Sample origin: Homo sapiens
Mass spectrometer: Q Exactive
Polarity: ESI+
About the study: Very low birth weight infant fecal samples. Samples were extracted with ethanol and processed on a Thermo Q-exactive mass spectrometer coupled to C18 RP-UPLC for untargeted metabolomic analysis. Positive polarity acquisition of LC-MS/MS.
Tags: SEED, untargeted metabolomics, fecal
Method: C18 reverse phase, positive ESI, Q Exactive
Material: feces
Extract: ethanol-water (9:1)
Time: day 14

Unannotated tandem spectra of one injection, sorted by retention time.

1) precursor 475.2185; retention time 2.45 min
mz,intensity
130.065,89
149.060,74
183.092,139
184.076,412
185.079,51
188.071,53
229.097,999
230.101,142

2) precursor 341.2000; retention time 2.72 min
mz,intensity
71.049,493
93.070,740
95.049,574
95.086,823
99.044,999
101.060,769
107.085,650
109.065,700
111.081,684
123.080,641
125.096,582
135.080,877
153.091,598
305.174,550

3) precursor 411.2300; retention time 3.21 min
mz,intensity
81.070,259
85.029,343
93.070,216
95.086,235
99.044,230
107.085,218
109.101,166
116.071,154
121.101,195
123.080,165
125.096,171
127.112,180
256.154,165
411.235,999

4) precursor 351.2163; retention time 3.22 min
mz,intensity
81.070,32
93.070,26
95.086,34
99.044,18
99.080,19
105.070,20
107.086,24
109.101,45
123.080,20
149.060,39
165.089,29
305.185,31
333.205,33
351.216,999

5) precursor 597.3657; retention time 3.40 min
mz,intensity
93.070,105
95.086,127
97.101,111
99.044,119
107.086,145
109.065,106
109.101,104
111.080,137
125.096,183
197.078,141
211.094,156
353.229,235
409.258,128
597.368,999

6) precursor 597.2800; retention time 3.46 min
mz,intensity
81.070,551
89.060,460
93.070,432
95.085,630
99.044,505
107.085,647
109.065,494
109.101,469
125.096,783
127.112,508
211.095,583
291.117,551
384.335,499
597.285,999

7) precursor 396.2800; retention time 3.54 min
mz,intensity
81.070,949
85.029,944
91.054,618
93.070,863
95.086,999
105.070,671
107.086,748
119.086,728
121.101,654
125.096,801
131.086,703
133.101,788
143.086,624
211.169,870

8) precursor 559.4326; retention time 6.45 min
mz,intensity
59.050,46
59.898,50
64.978,69
107.973,51
183.191,59
257.212,60
385.473,57
410.678,52
559.433,999

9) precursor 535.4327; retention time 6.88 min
mz,intensity
56.030,50
100.988,69
162.997,198
240.940,59
299.061,250
309.228,58
339.695,77
433.855,60
535.433,999

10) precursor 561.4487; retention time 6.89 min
mz,intensity
64.978,40
90.977,233
110.915,30
158.964,155
186.856,33
201.813,34
205.762,29
230.986,38
460.877,36
463.107,37
561.449,999

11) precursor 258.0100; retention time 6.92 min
mz,intensity
80.948,183
87.977,999
90.977,98
104.008,688
105.004,112
107.061,63
124.087,45
147.014,163
148.009,50
190.020,240

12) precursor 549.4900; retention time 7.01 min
mz,intensity
59.050,126
87.044,316
287.682,65
549.485,999

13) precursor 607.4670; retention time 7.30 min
mz,intensity
87.044,110
325.211,999
326.215,162
327.227,783
328.230,150
607.468,458
